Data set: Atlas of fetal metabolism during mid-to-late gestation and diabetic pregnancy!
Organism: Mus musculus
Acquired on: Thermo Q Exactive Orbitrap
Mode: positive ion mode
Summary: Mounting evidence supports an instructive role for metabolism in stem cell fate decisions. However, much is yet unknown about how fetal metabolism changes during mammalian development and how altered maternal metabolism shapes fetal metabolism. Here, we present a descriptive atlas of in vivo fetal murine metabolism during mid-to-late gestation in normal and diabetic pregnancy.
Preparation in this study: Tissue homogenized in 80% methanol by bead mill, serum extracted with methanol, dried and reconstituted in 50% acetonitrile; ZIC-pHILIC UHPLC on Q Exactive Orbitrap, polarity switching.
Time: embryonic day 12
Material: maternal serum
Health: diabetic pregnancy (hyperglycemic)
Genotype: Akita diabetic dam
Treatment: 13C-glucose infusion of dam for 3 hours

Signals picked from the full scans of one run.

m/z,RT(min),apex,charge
107.070,2.66,4.5e4,-
309.325,2.72,1.5e5,-
282.318,2.72,9.8e4,-
282.234,2.72,8.8e4,-
159.112,2.72,7.1e4,-
218.102,2.72,5.3e4,-
388.170,2.72,4.9e4,-
176.037,2.77,2.4e5,-
231.133,2.77,1.9e5,-
434.336,2.77,1.4e5,-
190.086,2.77,1.2e5,-
425.336,2.77,8.6e4,-
211.107,2.77,8.1e4,-
263.123,2.77,7.1e4,-
105.074,2.77,5.8e4,-
297.143,2.77,5.7e4,-
260.125,2.77,4.8e4,-
189.131,2.82,1.4e5,-
206.084,2.82,1.4e5,-
229.117,2.82,1.1e5,-
200.091,2.82,6.1e4,-
153.045,2.82,5.9e4,-
259.114,2.82,5.7e4,-
159.076,2.82,4.5e4,-
441.150,2.82,4.3e4,-
279.136,2.82,4.2e4,-
147.076,2.82,3.9e4,-
178.053,2.87,1.8e5,-
139.050,2.87,1.3e5,-
220.136,2.87,1.1e5,-
130.065,2.87,8.9e4,-
217.106,2.87,5.1e4,-
259.017,2.87,4.8e4,-
142.086,2.92,1.6e5,-
226.128,2.92,6.1e4,-
137.045,2.92,3.8e4,-
190.107,2.97,4.2e5,-
282.409,2.97,1.9e5,-
286.102,2.97,1.7e5,-
148.133,2.97,1.6e5,-
307.149,2.97,1.4e5,-
109.032,2.97,1.0e5,-
209.101,2.97,8.3e4,-
144.982,2.97,6.9e4,-
194.102,2.97,4.5e4,-
128.070,2.97,4.0e4,-
222.079,2.97,3.4e4,-
252.143,2.97,3.0e4,-
189.123,3.02,2.6e5,-
168.065,3.02,1.1e5,-
168.101,3.02,9.4e4,-
118.123,3.02,5.8e4,-
240.101,3.02,4.2e4,-
146.060,3.02,3.8e4,-
169.060,3.07,3.0e5,-
176.091,3.07,1.5e5,-
282.221,3.07,1.4e5,-
281.294,3.07,1.3e5,-
151.061,3.07,1.1e5,-
236.112,3.07,8.8e4,-
276.195,3.07,8.2e4,-
232.117,3.07,6.2e4,-
510.353,3.07,5.2e4,-
245.149,3.07,4.9e4,-
170.081,3.07,3.7e4,-
256.154,3.07,3.6e4,-
143.106,3.07,2.4e4,-
219.133,3.12,2.2e5,-
283.103,3.12,1.3e5,-
212.102,3.12,1.2e5,-
260.159,3.12,1.2e5,-
360.175,3.12,4.5e4,-
113.071,3.12,4.2e4,-
254.102,3.12,4.0e4,-
327.007,3.12,3.3e4,-
208.190,3.12,2.8e4,-
102.055,3.12,2.6e4,-
154.061,3.18,7.6e4,-
219.174,3.18,5.2e4,-
212.083,3.18,5.1e4,-
423.181,3.18,4.3e4,-
217.081,3.18,4.3e4,-
199.169,3.18,3.2e4,-
211.143,3.18,2.9e4,-
169.122,3.18,2.5e4,-
223.107,3.23,3.7e5,1
277.138,3.23,1.2e5,-
216.159,3.23,8.8e4,-
192.065,3.23,7.5e4,-
160.075,3.23,6.4e4,-
193.094,3.23,6.3e4,-
150.112,3.23,5.5e4,-
244.036,3.23,4.8e4,-
244.117,3.23,4.2e4,-
327.154,3.23,3.0e4,-
171.137,3.23,2.9e4,-
329.004,3.23,2.9e4,-
154.044,3.23,2.6e4,-
216.086,3.23,2.3e4,-
312.129,3.23,2.2e4,-
